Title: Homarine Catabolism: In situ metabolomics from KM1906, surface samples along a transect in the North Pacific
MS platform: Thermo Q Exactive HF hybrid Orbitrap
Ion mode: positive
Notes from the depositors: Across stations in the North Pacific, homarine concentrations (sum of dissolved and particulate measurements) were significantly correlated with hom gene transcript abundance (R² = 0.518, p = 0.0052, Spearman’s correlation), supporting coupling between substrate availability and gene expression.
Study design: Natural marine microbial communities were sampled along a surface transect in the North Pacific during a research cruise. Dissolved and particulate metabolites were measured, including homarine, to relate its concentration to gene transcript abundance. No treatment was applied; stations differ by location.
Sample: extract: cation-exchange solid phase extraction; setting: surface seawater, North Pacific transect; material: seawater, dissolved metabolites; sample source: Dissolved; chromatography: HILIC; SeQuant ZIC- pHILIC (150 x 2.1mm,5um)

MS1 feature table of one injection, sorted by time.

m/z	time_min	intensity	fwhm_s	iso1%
123.041	7.22	3.4e4	5	-
265.177	7.22	3.2e4	40	-
111.067	7.23	3.7e4	11	-
178.986	7.23	3.5e4	57	-
172.097	7.25	5.1e4	28	-
191.111	7.25	5.0e4	39	-
66.035	7.25	3.7e4	11	-
220.133	7.26	6.9e4	192	-
235.081	7.26	5.0e4	14	-
186.953	7.26	4.7e4	9	-
163.001	7.26	3.9e4	14	-
216.095	7.26	2.9e4	7	-
161.096	7.28	6.3e4	79	-
343.296	7.28	6.1e4	14	-
180.380	7.28	4.6e4	9	-
118.020	7.28	4.5e4	5	-
219.048	7.28	4.4e4	9	-
211.108	7.28	4.3e4	13	-
355.368	7.28	3.8e4	16	-
223.096	7.29	5.6e4	19	-
148.097	7.31	6.7e4	11	-
251.991	7.31	6.2e4	16	-
136.097	7.31	5.1e4	10	-
260.151	7.31	4.4e4	16	-
60.058	7.31	4.0e4	16	-
239.064	7.31	3.5e4	11	-
117.991	7.32	5.3e4	6	-
212.033	7.32	4.5e4	14	-
95.086	7.32	3.8e4	11	-
171.138	7.34	4.7e4	11	-
175.072	7.35	4.8e4	16	-
354.099	7.35	4.1e4	15	-
161.096	7.37	5.6e4	9	-
115.948	7.37	5.5e4	16	-
356.881	7.37	4.6e4	15	-
335.979	7.38	7.0e4	13	-
250.051	7.38	6.1e4	4	-
181.646	7.38	4.5e4	15	-
125.108	7.40	7.2e4	10	-
312.041	7.40	6.0e4	131	-
396.916	7.40	5.0e4	11	-
230.140	7.41	5.7e4	5	-
160.097	7.43	6.5e4	27	-
104.969	7.43	4.8e4	15	-
163.075	7.43	4.4e4	6	-
147.984	7.43	3.9e4	6	-
118.181	7.44	6.8e4	18	-
216.096	7.44	5.9e4	11	-
329.280	7.46	5.9e4	21	-
217.089	7.46	5.7e4	16	-
144.927	7.46	4.5e4	8	-
118.019	7.47	7.1e4	14	-
133.072	7.49	4.9e4	16	-
166.059	7.50	7.0e4	19	-
149.014	7.50	7.0e4	15	-
93.041	7.50	6.7e4	7	-
191.111	7.50	5.7e4	132	-
103.087	7.50	5.5e4	45	-
492.324	7.50	5.5e4	10	-
86.097	7.50	5.1e4	44	-
142.123	7.50	4.2e4	26	-
242.046	7.52	7.2e4	17	-
313.996	7.52	5.9e4	56	-
126.104	7.54	6.3e4	7	-
215.088	7.54	6.1e4	9	-
130.087	7.55	7.4e4	22	-
118.182	7.55	6.3e4	10	-
158.165	7.55	6.0e4	101	-
250.051	7.55	5.1e4	55	-
184.170	7.57	5.2e4	26	-
190.050	7.57	5.0e4	22	-
82.053	7.57	3.8e4	18	-
117.992	7.58	6.9e4	17	-
155.054	7.58	5.5e4	16	-
436.343	7.58	3.6e4	20	-
261.121	7.60	7.1e4	94	-
235.913	7.60	5.0e4	25	-
230.140	7.60	4.9e4	26	-
234.944	7.60	4.8e4	9	-
290.269	7.60	4.3e4	6	-
189.114	7.60	3.7e4	39	-
312.041	7.61	6.5e4	20	-
208.128	7.61	5.3e4	5	-
227.274	7.61	5.2e4	8	-
178.986	7.61	4.6e4	10	-
392.969	7.61	4.5e4	7	-
156.150	7.61	3.3e4	20	-
369.135	7.63	3.7e4	15	-
84.045	7.63	3.4e4	8	-
118.421	7.64	5.8e4	5	-
86.097	7.64	5.0e4	11	-
336.326	7.64	4.2e4	151	-
166.050	7.64	3.7e4	81	-
116.127	7.64	2.6e4	54	-
112.076	7.66	5.8e4	118	-
140.126	7.66	5.1e4	61	-
139.988	7.66	3.9e4	164	-
157.097	7.66	2.8e4	10	-
384.359	7.66	2.6e4	15	-
100.051	7.67	3.8e4	15	-
